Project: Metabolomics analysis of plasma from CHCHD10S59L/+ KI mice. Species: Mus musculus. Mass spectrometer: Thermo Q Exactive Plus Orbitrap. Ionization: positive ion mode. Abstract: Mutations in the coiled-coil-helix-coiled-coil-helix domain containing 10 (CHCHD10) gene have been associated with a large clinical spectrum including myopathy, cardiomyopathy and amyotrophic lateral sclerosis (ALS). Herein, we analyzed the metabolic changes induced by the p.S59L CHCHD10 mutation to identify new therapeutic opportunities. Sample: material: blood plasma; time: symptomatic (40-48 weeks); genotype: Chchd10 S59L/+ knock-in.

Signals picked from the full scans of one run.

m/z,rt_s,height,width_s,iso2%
218.114,291,6.8e5,6,-
74.072,291,2.0e6,7,-
201.087,292,5.1e5,6,-
114.056,292,3.2e5,131,-
159.077,292,2.9e5,7,-
351.138,292,3.9e5,9,-
418.217,293,3.5e5,11,-
114.067,295,6.4e5,19,-
156.102,296,3.4e5,8,-
130.098,297,9.9e5,7,-
112.087,297,3.1e5,8,-
70.066,298,9.5e5,20,-
74.061,298,6.5e5,13,-
182.093,298,2.7e5,9,-
425.347,299,5.9e5,7,-
222.055,300,2.9e5,8,-
112.076,300,5.6e5,10,-
102.092,300,4.5e5,55,-
215.212,300,3.1e5,9,-
424.343,300,2.0e6,7,-
86.061,300,6.1e5,22,-
112.076,302,5.7e5,7,-
102.092,303,4.8e5,2,-
220.130,303,3.3e5,9,-
174.149,304,1.3e6,7,-
402.350,304,2.7e5,6,-
114.067,305,5.5e5,3,-
418.158,305,3.4e5,8,-
216.069,305,5.2e5,6,-
74.061,306,6.4e5,8,-
295.133,307,3.8e5,7,-
209.096,307,7.1e5,6,-
140.082,307,3.9e5,7,-
398.328,308,1.8e6,8,-
86.061,310,5.8e5,6,-
399.331,310,4.7e5,8,-
111.056,310,7.3e5,21,-
322.131,312,3.2e5,17,-
396.312,313,3.9e5,6,-
114.067,313,9.3e5,36,-
